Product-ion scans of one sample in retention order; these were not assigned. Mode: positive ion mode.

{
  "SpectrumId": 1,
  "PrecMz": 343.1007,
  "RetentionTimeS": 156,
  "masses": [193.0439, 280.1493, 311.0731, 312.0766, 343.0987],
  "heights": [6, 3, 100, 26, 37]
}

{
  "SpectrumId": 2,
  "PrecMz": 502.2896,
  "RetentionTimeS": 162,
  "masses": [173.0818, 188.0683, 191.0824, 192.0391, 203.0846, 212.1054, 220.0848, 221.0879, 225.1023, 227.1191, 241.0982, 251.1195, 271.1416, 301.1549, 315.1703, 316.1637, 318.1460, 326.1399, 327.2137, 328.1519, 331.1710, 334.1658, 357.1846, 358.1758, 358.2454, 371.1926, 382.2115, 389.2056, 400.2227, 401.2222, 415.2440, 466.2518, 487.2710, 488.2798, 500.2677, 502.2907],
  "heights": [4, 4, 3, 4, 4, 4, 4, 4, 4, 5, 4, 4, 6, 5, 4, 4, 4, 3, 3, 4, 3, 3, 3, 4, 3, 6, 4, 7, 14, 7, 4, 3, 5, 4, 7, 100]
}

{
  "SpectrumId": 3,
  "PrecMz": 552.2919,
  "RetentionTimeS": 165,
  "masses": [131.1189, 192.0683, 201.1131, 204.0632, 214.0859, 218.0449, 226.0860, 227.1405, 242.0762, 244.0968, 254.0817, 258.1132, 263.1065, 275.1075, 326.1732, 360.1810, 361.1794, 366.1660, 390.1840, 421.2002, 422.2100, 472.2832, 500.2750, 506.2944, 516.2731, 517.2706, 518.2845, 519.2889, 520.2697, 532.2594, 532.2936, 534.2823, 535.2840, 536.2684, 550.2770, 552.2927],
  "heights": [8, 8, 6, 6, 7, 7, 11, 7, 7, 9, 6, 12, 7, 7, 9, 30, 8, 8, 6, 7, 6, 8, 14, 9, 19, 13, 35, 12, 7, 7, 9, 47, 23, 13, 55, 100]
}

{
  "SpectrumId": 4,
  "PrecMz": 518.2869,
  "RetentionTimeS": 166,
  "masses": [135.1167, 160.0401, 184.0757, 202.0746, 204.0639, 212.0708, 214.0838, 226.1085, 231.0837, 237.0917, 238.0912, 241.0956, 255.1114, 351.1740, 355.1985, 359.1623, 369.1801, 371.1939, 373.2099, 375.1901, 387.1893, 389.2038, 405.2013, 407.2149, 415.1868, 444.2433, 482.2615, 483.2701, 484.2776, 486.2964, 487.2970, 500.2723, 501.2732, 502.2901, 516.2715, 518.2864],
  "heights": [4, 2, 2, 2, 3, 3, 2, 4, 3, 2, 4, 3, 2, 3, 3, 7, 2, 3, 2, 4, 3, 4, 4, 3, 4, 3, 3, 2, 3, 21, 8, 9, 4, 5, 7, 100]
}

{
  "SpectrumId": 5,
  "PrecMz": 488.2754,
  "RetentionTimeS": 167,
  "masses": [201.1049, 226.0805, 241.1170, 247.0856, 250.1365, 271.1475, 273.1252, 277.1147, 291.1617, 296.1631, 298.1372, 304.1711, 305.1670, 313.1556, 314.1666, 318.1723, 321.1689, 336.1591, 346.1794, 354.2032, 357.1751, 359.2007, 373.2089, 375.1923, 377.2073, 389.2057, 454.2715, 458.2668, 460.2751, 468.2403, 469.2849, 470.2678, 471.2658, 472.2812, 486.2949, 488.2749],
  "heights": [6, 7, 6, 9, 7, 8, 11, 6, 7, 7, 9, 7, 6, 7, 9, 7, 10, 6, 6, 32, 7, 7, 11, 11, 8, 9, 11, 7, 8, 9, 8, 10, 8, 11, 25, 100]
}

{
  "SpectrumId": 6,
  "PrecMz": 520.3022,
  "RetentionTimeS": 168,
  "masses": [135.1181, 176.0342, 177.0418, 179.0561, 190.0497, 214.0860, 219.0773, 226.0842, 233.0909, 234.0733, 237.0874, 238.0907, 251.1034, 313.1570, 331.1651, 350.1715, 355.2013, 359.1608, 360.1625, 371.1965, 373.2114, 389.2068, 390.2110, 407.2186, 444.2478, 445.2523, 468.2842, 484.2819, 486.2959, 487.2990, 488.2957, 500.2737, 502.2917, 504.2745, 518.2870, 520.3015],
  "heights": [12, 3, 3, 3, 4, 3, 3, 4, 4, 3, 9, 4, 7, 3, 5, 4, 6, 18, 4, 4, 6, 10, 4, 5, 7, 3, 7, 4, 76, 21, 4, 3, 12, 4, 37, 100]
}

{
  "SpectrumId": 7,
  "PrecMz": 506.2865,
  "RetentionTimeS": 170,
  "masses": [107.0841, 135.1184, 163.0608, 181.0967, 190.0508, 193.1011, 201.0782, 202.0826, 214.0802, 222.0978, 245.1009, 270.1576, 272.1354, 315.1736, 335.1819, 343.1630, 346.1678, 357.2189, 373.2130, 373.2541, 390.1991, 391.2197, 422.2397, 428.2583, 470.3030, 471.3040, 472.2816, 474.2614, 486.2944, 487.2951, 488.2778, 489.2738, 490.2919, 503.2979, 504.3063, 506.2862],
  "heights": [11, 7, 12, 11, 7, 7, 8, 10, 7, 11, 6, 10, 6, 11, 8, 17, 7, 12, 13, 6, 7, 12, 6, 8, 61, 21, 6, 8, 20, 10, 9, 9, 12, 12, 100, 52]
}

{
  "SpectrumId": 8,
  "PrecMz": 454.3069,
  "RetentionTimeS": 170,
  "masses": [99.0253, 137.1374, 185.1124, 203.0803, 223.1175, 231.1119, 246.1264, 260.1031, 298.2020, 299.1634, 311.2114, 312.2145, 316.1691, 323.2119, 336.2472, 341.2224, 342.2258, 349.2257, 349.2618, 351.2317, 353.2549, 355.2387, 367.2754, 382.2481, 383.2529, 398.2433, 399.2470, 404.1922, 406.2432, 420.2202, 426.3136, 436.2179, 436.2883, 437.2172, 437.3013, 454.3069],
  "heights": [1, 1, 1, 3, 1, 1, 1, 1, 2, 2, 1, 1, 1, 2, 1, 5, 1, 1, 1, 1, 2, 1, 1, 3, 1, 2, 1, 1, 1, 1, 2, 3, 1, 1, 1, 100]
}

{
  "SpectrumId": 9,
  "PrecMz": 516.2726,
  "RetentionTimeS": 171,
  "masses": [160.0736, 173.1290, 188.0703, 190.0494, 231.0780, 233.0930, 237.0890, 255.1225, 267.0901, 283.1071, 304.1652, 311.1460, 320.1234, 330.1504, 339.1342, 356.1963, 357.1922, 371.1949, 387.1903, 401.1928, 402.1972, 405.2045, 456.2497, 466.2688, 474.2914, 484.2797, 485.2840, 486.2647, 486.2971, 499.2650, 500.2755, 501.2856, 502.2877, 514.2552, 514.2938, 516.2705],
  "heights": [10, 13, 11, 10, 13, 10, 10, 12, 10, 9, 16, 12, 12, 13, 10, 43, 12, 19, 10, 18, 11, 16, 14, 24, 14, 56, 14, 25, 32, 9, 26, 12, 18, 14, 13, 100]
}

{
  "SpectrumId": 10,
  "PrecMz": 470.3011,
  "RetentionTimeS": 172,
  "masses": [105.0690, 153.0593, 166.0710, 176.0907, 200.0947, 203.0818, 213.1033, 219.1158, 221.0891, 233.0892, 234.0897, 255.1454, 256.1328, 268.0954, 275.0801, 288.1324, 288.1676, 294.1661, 298.1523, 303.1563, 304.1658, 307.1616, 326.1812, 341.2265, 357.2216, 358.2130, 367.2373, 436.2177, 440.2578, 442.2677, 452.2856, 454.2304, 462.0564, 468.2880, 468.3176, 470.3012],
  "heights": [4, 3, 3, 4, 3, 14, 4, 4, 11, 7, 3, 5, 4, 5, 5, 5, 5, 3, 4, 7, 9, 4, 3, 4, 9, 4, 5, 4, 4, 7, 5, 4, 3, 5, 9, 100]
}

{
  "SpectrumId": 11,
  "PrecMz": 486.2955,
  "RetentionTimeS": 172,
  "masses": [105.0684, 121.1001, 149.0949, 185.1129, 212.0748, 213.1048, 214.0868, 224.1077, 227.1179, 233.0741, 242.1165, 252.1002, 255.1173, 265.1370, 280.1451, 299.1859, 312.1282, 312.1584, 314.1770, 337.1954, 350.2154, 354.1745, 356.2056, 370.1795, 373.2084, 374.2137, 383.2030, 438.2337, 442.2722, 454.2689, 468.2868, 470.2628, 471.2528, 483.2979, 484.2794, 486.2962],
  "heights": [5, 5, 5, 6, 5, 6, 6, 7, 6, 5, 6, 7, 5, 10, 6, 5, 5, 13, 9, 7, 6, 6, 6, 5, 34, 12, 6, 7, 5, 9, 9, 7, 6, 6, 18, 100]
}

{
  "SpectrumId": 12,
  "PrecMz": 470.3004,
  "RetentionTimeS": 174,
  "masses": [109.0334, 140.0540, 175.0871, 185.0783, 203.0817, 213.0968, 214.0881, 218.1249, 233.0939, 243.1120, 244.0989, 257.1259, 266.1315, 295.1818, 304.1606, 322.2005, 326.1713, 340.1620, 341.2252, 342.1797, 357.2164, 358.2096, 365.2201, 367.2368, 379.2367, 385.2324, 391.1399, 422.2770, 423.2843, 436.2616, 450.2754, 452.2794, 453.2930, 454.2751, 468.2863, 470.3011],
  "heights": [7, 6, 6, 8, 10, 7, 6, 8, 8, 6, 6, 10, 6, 9, 7, 11, 6, 6, 7, 8, 11, 9, 9, 10, 8, 6, 6, 14, 8, 6, 7, 11, 14, 7, 57, 100]
}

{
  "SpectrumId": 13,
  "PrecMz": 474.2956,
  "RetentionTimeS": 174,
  "masses": [149.0977, 178.0855, 179.1053, 201.1070, 203.0876, 214.1136, 216.1035, 225.1071, 227.1071, 229.0993, 233.0893, 241.1381, 242.0793, 243.0862, 253.1355, 257.1269, 260.1644, 268.1356, 298.1797, 304.1687, 305.1749, 308.1750, 314.1896, 326.1710, 343.1992, 361.2117, 362.2151, 371.2016, 440.2523, 442.2754, 454.2663, 456.2840, 471.3006, 472.2078, 472.2772, 474.2951],
  "heights": [4, 4, 4, 4, 5, 4, 4, 5, 4, 4, 4, 5, 4, 6, 4, 10, 4, 5, 6, 7, 4, 5, 5, 11, 5, 18, 6, 5, 4, 5, 8, 10, 9, 4, 13, 100]
}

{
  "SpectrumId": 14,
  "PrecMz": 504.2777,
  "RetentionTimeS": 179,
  "masses": [175.0862, 187.0847, 213.1013, 227.1144, 229.1308, 239.1154, 240.1236, 241.1318, 257.1267, 267.1492, 281.1612, 282.1715, 283.1737, 299.1744, 341.2179, 343.2040, 365.2168, 379.2393, 380.2422, 383.2033, 397.2491, 398.2498, 440.2899, 452.2519, 468.2456, 468.2859, 470.2655, 474.2930, 475.3003, 484.2855, 485.2909, 486.2577, 486.2904, 501.2739, 502.2920, 504.2786],
  "heights": [12, 15, 15, 31, 12, 13, 13, 19, 12, 39, 19, 58, 13, 15, 14, 28, 13, 26, 12, 12, 63, 35, 16, 14, 14, 21, 17, 21, 22, 14, 12, 24, 20, 13, 100, 31]
}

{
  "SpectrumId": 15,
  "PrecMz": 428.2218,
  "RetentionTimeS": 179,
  "masses": [109.0644, 111.0799, 121.0610, 129.0674, 133.1056, 140.0502, 143.0843, 149.0969, 155.0926, 160.0841, 163.1111, 166.0762, 173.1330, 180.0612, 186.0527, 191.1127, 231.1407, 249.0980, 270.1404, 325.1718, 335.1478, 374.2077, 375.2215, 376.2120, 382.2575, 390.2286, 392.2313, 394.1766, 396.2517, 407.2440, 408.2422, 410.2083, 425.2501, 426.1718, 426.2414, 428.2205],
  "heights": [14, 10, 14, 25, 9, 15, 19, 16, 9, 9, 11, 15, 14, 9, 11, 10, 10, 10, 9, 10, 10, 20, 11, 12, 12, 16, 16, 10, 10, 18, 20, 23, 12, 12, 36, 100]
}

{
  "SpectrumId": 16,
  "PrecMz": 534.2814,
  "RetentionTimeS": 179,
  "masses": [105.0699, 107.0851, 117.0698, 119.0857, 123.0262, 125.0957, 129.0684, 131.0839, 134.0954, 135.0795, 138.0364, 140.0522, 143.0843, 145.1001, 148.1116, 152.0524, 157.1027, 159.1156, 166.0692, 180.0837, 181.0931, 250.1259, 288.1765, 340.2129, 342.2220, 356.2030, 358.2197, 372.1973, 374.2144, 392.2253, 502.2622, 503.2616, 504.2783, 520.2724, 532.3005, 534.2811],
  "heights": [2, 2, 2, 2, 1, 3, 1, 3, 1, 2, 1, 4, 1, 1, 1, 3, 1, 2, 5, 2, 3, 14, 2, 2, 3, 3, 22, 2, 8, 3, 4, 2, 100, 3, 2, 2]
}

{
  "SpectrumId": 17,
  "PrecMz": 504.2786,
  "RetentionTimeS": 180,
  "masses": [109.1003, 173.1331, 198.0932, 201.0603, 215.1189, 221.1210, 229.1364, 237.1020, 241.1331, 247.1152, 267.1463, 269.1634, 281.1664, 282.1714, 307.1770, 328.1899, 329.1852, 341.2236, 343.1993, 372.1827, 380.2420, 385.2169, 390.2481, 397.2462, 398.2516, 405.1974, 458.3053, 468.2839, 470.2741, 474.2917, 484.2794, 486.2607, 501.2806, 502.1757, 502.2920, 504.2844],
  "heights": [17, 13, 14, 13, 13, 13, 12, 19, 14, 13, 17, 19, 12, 26, 12, 19, 12, 21, 13, 16, 13, 12, 16, 52, 17, 13, 13, 14, 16, 21, 16, 19, 19, 12, 100, 34]
}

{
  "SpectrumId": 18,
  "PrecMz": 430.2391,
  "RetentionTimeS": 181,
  "masses": [105.0686, 107.0478, 107.0835, 109.0642, 119.0909, 122.0911, 135.0823, 140.0534, 145.1005, 161.0958, 166.0644, 168.1014, 185.0964, 196.1194, 209.1284, 227.1422, 237.1628, 241.1263, 251.1351, 255.1731, 297.1759, 311.1655, 382.2609, 411.1655, 411.2451, 412.2105, 412.2820, 428.2226, 430.2384],
  "heights": [7, 4, 3, 3, 3, 3, 5, 4, 5, 3, 3, 3, 4, 4, 6, 4, 5, 3, 3, 3, 5, 5, 4, 3, 3, 3, 4, 24, 100]
}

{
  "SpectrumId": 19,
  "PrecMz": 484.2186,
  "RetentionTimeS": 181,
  "masses": [117.0714, 125.0401, 135.0825, 140.0538, 148.1138, 151.1152, 152.0527, 166.0685, 173.1303, 180.0852, 181.0914, 182.0976, 186.0530, 213.1055, 237.1175, 238.1268, 248.1076, 250.1264, 251.1284, 252.1244, 267.0736, 267.1115, 270.1699, 314.1871, 346.1807, 356.2035, 357.2041, 371.2315, 373.2109, 412.2871, 426.2378, 452.1964, 456.2830, 466.2014, 466.2663, 484.2193],
  "heights": [4, 3, 3, 4, 5, 3, 7, 8, 3, 4, 10, 3, 3, 3, 3, 9, 3, 79, 15, 6, 5, 3, 3, 3, 4, 7, 5, 3, 4, 3, 4, 6, 4, 5, 5, 100]
}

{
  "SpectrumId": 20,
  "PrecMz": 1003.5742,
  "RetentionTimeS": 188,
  "masses": [205.1327, 217.1344, 219.1517, 233.1269, 247.1452, 257.1632, 258.1712, 271.1802, 297.1962, 315.2086, 339.2433, 340.2500, 343.2059, 344.2092, 355.2386, 373.2487, 381.2508, 382.2570, 386.2030, 397.2488, 398.2485, 400.2222, 415.2628, 426.2391, 457.2715, 458.2795, 468.2855, 469.2853, 470.2889, 474.2941, 484.2808, 485.2801, 502.2923, 503.2946, 504.2885, 524.2727],
  "heights": [12, 7, 8, 6, 8, 17, 9, 14, 19, 12, 27, 10, 7, 5, 13, 14, 10, 7, 9, 11, 7, 18, 16, 14, 10, 9, 36, 10, 7, 9, 16, 6, 100, 31, 6, 6]
}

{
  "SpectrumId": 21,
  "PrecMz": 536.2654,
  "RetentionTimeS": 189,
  "masses": [105.0699, 111.0234, 121.0646, 145.1032, 152.0523, 166.0678, 171.1142, 215.1089, 291.1251, 302.1580, 303.1595, 305.1391, 306.1426, 319.1255, 320.1678, 333.1380, 334.1456, 340.2097, 361.1283, 363.1269, 370.2193, 372.2369, 373.2383, 374.2371, 392.2259, 421.1590, 459.2044, 491.2303, 493.2282, 502.2410, 504.2739, 508.2578, 510.2492, 511.2641, 516.2752, 536.2646],
  "heights": [4, 3, 4, 5, 3, 6, 3, 3, 4, 26, 5, 7, 3, 3, 9, 4, 3, 4, 5, 5, 3, 100, 28, 7, 4, 3, 4, 9, 8, 4, 6, 10, 6, 4, 3, 12]
}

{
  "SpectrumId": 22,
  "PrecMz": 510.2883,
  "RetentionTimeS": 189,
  "masses": [111.0434, 117.0725, 119.0871, 129.0374, 129.0538, 131.0839, 140.0551, 142.0750, 143.0847, 145.0730, 145.1003, 152.0701, 157.1000, 171.1143, 179.1031, 198.0919, 227.1206, 281.1315, 295.1093, 299.1381, 323.1781, 346.2136, 355.1970, 362.2178, 363.1616, 364.2298, 365.2307, 366.2288, 371.2191, 379.1955, 402.2148, 450.2491, 477.2613, 507.2751, 508.2768, 510.2888],
  "heights": [6, 9, 8, 6, 8, 11, 17, 7, 6, 9, 11, 10, 6, 6, 7, 7, 8, 9, 8, 7, 6, 7, 6, 11, 6, 96, 18, 11, 7, 7, 7, 7, 6, 11, 29, 100]
}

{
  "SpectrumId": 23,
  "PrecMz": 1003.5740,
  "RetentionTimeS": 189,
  "masses": [202.1103, 205.1345, 206.1335, 219.1516, 227.1167, 247.1441, 257.1649, 285.1955, 297.1967, 298.1945, 309.1940, 339.2425, 340.2513, 343.1990, 355.2397, 373.2494, 374.2540, 397.2505, 399.2525, 400.2233, 401.2312, 415.2599, 426.2375, 457.2730, 468.2860, 469.2865, 474.2957, 475.2916, 484.2768, 485.2812, 487.2926, 500.2688, 502.2909, 503.2932, 506.2598, 524.2740],
  "heights": [6, 6, 7, 9, 13, 7, 10, 7, 16, 10, 7, 20, 10, 9, 14, 10, 6, 11, 6, 10, 6, 13, 7, 7, 27, 16, 10, 6, 15, 8, 7, 8, 100, 34, 8, 12]
}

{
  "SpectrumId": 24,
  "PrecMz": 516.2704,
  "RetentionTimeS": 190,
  "masses": [152.0545, 175.0865, 189.0643, 203.0792, 212.0700, 213.1030, 215.1173, 226.1066, 227.1178, 228.0881, 229.0977, 237.0993, 239.0838, 239.1214, 241.0957, 243.1120, 245.1600, 253.1331, 254.0999, 255.1127, 255.1507, 257.1669, 267.1096, 269.1281, 299.1391, 354.1916, 361.1722, 363.2427, 482.2638, 484.2832, 490.2982, 498.2809, 500.2760, 513.2661, 514.2682, 516.2698],
  "heights": [8, 11, 10, 8, 14, 14, 8, 8, 11, 8, 11, 8, 8, 10, 10, 8, 9, 10, 10, 14, 11, 8, 9, 11, 10, 8, 8, 8, 11, 12, 10, 8, 13, 15, 9, 100]
}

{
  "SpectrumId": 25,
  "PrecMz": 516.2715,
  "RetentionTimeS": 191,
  "masses": [109.0647, 203.0813, 212.0720, 213.1055, 214.0890, 215.0792, 219.1451, 227.1187, 229.0993, 239.1138, 241.0965, 241.1329, 243.1106, 252.1221, 253.1333, 255.1150, 269.1270, 273.1147, 283.1458, 284.1484, 295.1457, 299.1420, 401.2084, 402.2073, 413.2395, 429.2762, 468.2800, 482.2624, 488.3100, 490.2895, 498.2603, 500.2759, 513.2656, 514.2501, 514.2901, 516.2720],
  "heights": [15, 18, 21, 16, 13, 17, 14, 15, 18, 26, 13, 15, 17, 15, 12, 13, 17, 12, 19, 17, 15, 14, 24, 13, 12, 15, 16, 20, 23, 13, 12, 15, 15, 12, 18, 100]
}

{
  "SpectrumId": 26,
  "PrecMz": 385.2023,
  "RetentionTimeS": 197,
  "masses": [105.0700, 133.1014, 139.0058, 147.1150, 158.1537, 159.1182, 163.0731, 169.1018, 173.1350, 174.0970, 176.1049, 187.0817, 189.1255, 207.1088, 215.0698, 226.0917, 228.1951, 252.1366, 291.1873, 297.1552, 305.1371, 309.1660, 341.1736, 343.1569, 367.2281, 369.1617, 370.1765, 371.1866, 383.2063, 385.2018],
  "heights": [6, 5, 7, 7, 6, 4, 5, 4, 6, 5, 4, 4, 4, 4, 3, 7, 6, 6, 6, 4, 7, 5, 4, 5, 3, 4, 6, 4, 4, 100]
}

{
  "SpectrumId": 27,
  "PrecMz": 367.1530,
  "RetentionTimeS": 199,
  "masses": [91.0544, 97.0094, 105.0692, 145.1041, 147.0897, 147.1165, 165.0952, 169.0819, 185.1101, 195.1174, 216.1143, 223.1048, 233.1541, 239.1384, 274.0810, 291.1922, 305.1259, 347.1832, 347.2206, 350.2275, 365.2036, 365.2612, 367.1522],
  "heights": [6, 9, 8, 10, 5, 7, 7, 5, 6, 10, 5, 5, 21, 6, 7, 7, 8, 10, 19, 6, 17, 7, 100]
}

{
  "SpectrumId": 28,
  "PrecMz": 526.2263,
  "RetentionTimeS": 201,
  "masses": [105.0709, 106.0686, 107.0827, 109.1034, 140.0507, 142.0796, 159.0812, 159.1157, 161.0579, 171.1209, 175.1082, 184.1254, 190.1547, 244.1297, 281.1648, 334.1929, 339.2397, 356.2609, 374.2729, 378.2474, 412.2460, 414.2639, 414.3070, 415.2620, 489.2855, 507.2542, 523.2884, 524.2127, 524.2936, 526.2264],
  "heights": [6, 5, 6, 4, 4, 5, 7, 11, 6, 6, 7, 4, 5, 6, 4, 4, 5, 4, 15, 5, 8, 23, 8, 7, 5, 5, 12, 27, 19, 100]
}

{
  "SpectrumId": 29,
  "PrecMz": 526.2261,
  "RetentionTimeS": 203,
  "masses": [93.0724, 107.0510, 123.0794, 139.0353, 140.0544, 143.0840, 145.0984, 157.1015, 161.0948, 162.1303, 164.1040, 171.1203, 178.1197, 229.1339, 244.1254, 284.1493, 329.9892, 342.2271, 345.9870, 374.2662, 375.2686, 379.2559, 384.2193, 394.1714, 400.2481, 412.2343, 413.2548, 414.2578, 415.2673, 492.2655, 493.2604, 500.3041, 523.2884, 524.2107, 524.2804, 526.2284],
  "heights": [6, 5, 9, 7, 8, 10, 5, 9, 7, 6, 6, 7, 9, 8, 7, 6, 5, 5, 7, 10, 7, 6, 6, 5, 5, 7, 7, 13, 5, 7, 7, 12, 13, 19, 14, 100]
}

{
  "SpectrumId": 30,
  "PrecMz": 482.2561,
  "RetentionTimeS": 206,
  "masses": [133.1025, 197.1059, 199.1233, 223.1211, 226.1070, 227.1173, 234.1093, 239.1198, 239.1547, 241.1321, 251.1196, 253.0961, 253.1675, 267.1787, 269.1624, 281.1611, 282.1731, 284.1394, 295.1754, 309.1636, 326.1838, 341.2080, 342.2227, 343.2010, 397.2461, 398.2464, 437.2469, 438.2743, 440.2899, 450.2764, 452.2849, 456.2848, 457.2854, 458.2963, 468.2855, 482.2515],
  "heights": [9, 10, 12, 11, 10, 12, 8, 10, 9, 8, 17, 8, 9, 11, 10, 15, 11, 27, 10, 9, 11, 22, 13, 10, 16, 10, 8, 16, 16, 14, 12, 100, 33, 14, 17, 20]
}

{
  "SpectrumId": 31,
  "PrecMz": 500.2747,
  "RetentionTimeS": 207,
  "masses": [161.0755, 187.0875, 201.1039, 201.1323, 230.0985, 245.1620, 253.1303, 267.1481, 268.1239, 284.1849, 288.0982, 289.1012, 299.1802, 304.1642, 331.1492, 332.1595, 333.1634, 334.1775, 340.2034, 342.1461, 343.1509, 344.1968, 370.2149, 384.1861, 385.1925, 386.2075, 387.1932, 389.2078, 397.2469, 456.2862, 466.2704, 468.2826, 474.2935, 484.2802, 498.2760, 500.2738],
  "heights": [16, 15, 30, 15, 16, 23, 15, 17, 16, 15, 60, 18, 15, 16, 15, 69, 16, 20, 39, 32, 18, 23, 18, 18, 15, 44, 26, 21, 15, 29, 22, 28, 32, 25, 18, 100]
}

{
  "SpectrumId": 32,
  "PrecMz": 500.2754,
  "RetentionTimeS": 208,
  "masses": [174.0800, 201.1027, 227.1205, 273.1268, 288.0980, 289.1035, 304.1680, 316.1611, 326.1101, 331.1499, 332.1597, 334.1719, 340.2050, 342.1402, 344.1594, 355.1711, 356.1952, 367.1988, 368.2050, 370.2156, 384.1953, 386.2101, 387.1929, 388.1957, 388.2308, 398.2105, 399.2138, 440.2199, 466.2716, 467.2721, 468.2765, 473.2819, 474.2955, 482.2640, 484.2815, 500.2751],
  "heights": [11, 14, 20, 15, 71, 22, 14, 15, 17, 23, 84, 21, 11, 23, 20, 11, 11, 13, 16, 14, 25, 27, 27, 11, 19, 26, 13, 11, 63, 36, 13, 11, 19, 12, 22, 100]
}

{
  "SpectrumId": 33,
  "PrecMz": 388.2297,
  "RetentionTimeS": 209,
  "masses": [98.0054, 107.0854, 125.0187, 125.0592, 135.0797, 140.0522, 141.9958, 153.0427, 157.0770, 157.0973, 159.1163, 162.0916, 171.0558, 178.0685, 181.0427, 182.0467, 186.1005, 199.0568, 205.0491, 213.1045, 234.0442, 253.1001, 267.1107, 288.0952, 294.1561, 337.1111, 340.2077, 354.1864, 355.1236, 372.1980, 372.2356, 373.0891, 373.2352, 374.0858, 386.2047, 388.2314],
  "heights": [12, 6, 5, 19, 5, 100, 5, 6, 5, 5, 5, 5, 5, 4, 12, 5, 5, 6, 6, 5, 13, 6, 5, 6, 7, 28, 5, 5, 35, 7, 17, 53, 5, 4, 7, 7]
}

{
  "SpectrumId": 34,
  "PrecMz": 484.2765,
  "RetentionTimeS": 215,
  "masses": [199.0871, 205.0961, 223.1292, 225.1002, 227.1152, 229.1303, 234.1094, 239.1166, 251.1162, 251.1479, 262.1626, 267.1500, 268.1441, 269.1615, 281.1636, 282.1734, 295.1776, 303.2115, 307.1843, 311.1643, 341.2127, 365.2241, 366.2206, 367.2344, 382.2147, 385.2050, 397.2493, 398.2465, 440.2823, 456.2841, 457.2856, 458.2988, 466.2650, 468.2809, 482.2679, 484.2767],
  "heights": [6, 6, 9, 7, 8, 7, 7, 9, 6, 5, 6, 12, 6, 7, 16, 18, 6, 8, 5, 9, 8, 9, 8, 7, 6, 5, 16, 15, 6, 100, 34, 10, 11, 11, 10, 14]
}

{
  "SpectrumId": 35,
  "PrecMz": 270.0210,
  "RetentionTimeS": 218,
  "masses": [96.0819, 106.0667, 116.0250, 117.0693, 121.1026, 122.9772, 124.0752, 124.9724, 125.0138, 131.0616, 146.0724, 153.0468, 155.0426, 159.0550, 159.1154, 162.0913, 181.0421, 191.0234, 202.0584, 234.0414, 270.0212],
  "heights": [6, 5, 8, 11, 6, 10, 23, 14, 10, 9, 12, 19, 11, 9, 8, 10, 8, 6, 11, 13, 100]
}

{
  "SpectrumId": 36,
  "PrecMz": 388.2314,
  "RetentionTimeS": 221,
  "masses": [98.0038, 105.0703, 108.9604, 115.0555, 122.9756, 125.0314, 129.0701, 131.0878, 133.0630, 134.9766, 136.9556, 137.0412, 138.9518, 140.0533, 141.0512, 142.0468, 143.0430, 147.1169, 151.0315, 162.9731, 169.0412, 197.0344, 204.0861, 215.0007, 216.0850, 217.0020, 232.0269, 233.0135, 234.0246, 354.1861, 355.1887, 358.2209, 371.0749, 372.0777, 373.0683, 388.2302],
  "heights": [5, 5, 5, 7, 8, 4, 4, 6, 4, 5, 70, 6, 31, 100, 9, 8, 9, 4, 12, 5, 8, 5, 6, 4, 4, 4, 12, 6, 7, 4, 4, 5, 20, 4, 15, 59]
}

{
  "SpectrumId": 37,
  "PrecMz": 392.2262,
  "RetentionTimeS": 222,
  "masses": [98.0044, 99.0237, 105.0694, 110.9583, 117.0260, 117.0687, 125.0584, 136.9551, 137.0389, 138.9532, 140.0526, 143.0887, 152.0529, 153.0610, 159.0793, 160.0807, 161.0953, 166.0661, 171.0367, 191.0847, 194.0995, 209.1293, 234.0238, 292.2025, 302.1873, 342.1885, 372.0791, 372.1973, 372.2397, 373.0711, 374.2115, 376.2592, 377.2616, 390.0902, 390.2468, 392.2252],
  "heights": [5, 4, 5, 6, 5, 5, 5, 8, 6, 39, 40, 5, 7, 7, 6, 5, 10, 16, 5, 5, 5, 9, 8, 9, 8, 5, 5, 6, 6, 11, 17, 100, 32, 7, 10, 68]
}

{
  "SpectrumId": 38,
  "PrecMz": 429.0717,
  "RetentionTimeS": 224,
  "masses": [99.0126, 105.0679, 112.0197, 117.0720, 119.0841, 131.0887, 135.0812, 140.0531, 141.0542, 142.0478, 145.0644, 145.1003, 146.0813, 153.0464, 159.1137, 183.0579, 184.0625, 219.0170, 249.1748, 252.9830, 253.0209, 254.9920, 270.0016, 292.2275, 305.1113, 310.2377, 333.2215, 409.0508, 410.0564, 411.0541, 412.0455, 412.2827, 413.0561, 426.2695, 427.0655, 429.0740],
  "heights": [4, 4, 4, 6, 4, 4, 5, 100, 13, 4, 3, 5, 3, 6, 4, 48, 3, 3, 3, 4, 3, 3, 8, 3, 4, 3, 4, 19, 5, 14, 4, 7, 4, 3, 7, 9]
}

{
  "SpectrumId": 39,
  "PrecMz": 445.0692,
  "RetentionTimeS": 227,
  "masses": [98.0059, 105.0356, 105.0673, 109.0638, 117.0681, 122.9749, 124.9729, 133.0632, 139.0981, 140.0522, 141.0559, 147.0774, 151.0388, 157.0800, 158.0841, 183.0596, 184.0624, 195.1209, 229.1001, 233.0883, 237.1061, 268.9877, 324.2178, 335.2014, 337.2177, 371.2264, 389.0891, 391.0750, 412.2930, 425.0539, 426.0669, 427.0595, 428.0595, 429.0604, 443.0693, 445.0707],
  "heights": [3, 4, 5, 7, 6, 4, 5, 5, 6, 100, 13, 3, 4, 29, 3, 22, 4, 4, 6, 5, 4, 4, 7, 7, 4, 5, 5, 4, 4, 16, 10, 28, 7, 10, 6, 20]
}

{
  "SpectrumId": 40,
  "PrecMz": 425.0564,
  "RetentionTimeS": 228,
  "masses": [112.0230, 126.0382, 135.0828, 140.0523, 141.0546, 142.0495, 151.0288, 152.0326, 158.0775, 159.0194, 182.0602, 183.0597, 187.0069, 201.1255, 209.0776, 250.9761, 252.9869, 254.9858, 261.1011, 268.0058, 270.0045, 270.9943, 275.1289, 284.1329, 319.1296, 349.0326, 364.1442, 372.1921, 373.0722, 373.2027, 404.2252, 407.0504, 409.0490, 411.0526, 423.2151, 425.0567],
  "heights": [6, 6, 6, 100, 6, 6, 8, 6, 9, 8, 10, 20, 8, 6, 10, 7, 8, 6, 6, 12, 8, 9, 6, 8, 9, 16, 8, 16, 8, 6, 13, 46, 25, 13, 7, 21]
}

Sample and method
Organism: Cyanobacteria
Instrument: maXis
Title: Cyanobacteria Plate 32 33 34
Tags: cyanobacterial extracts
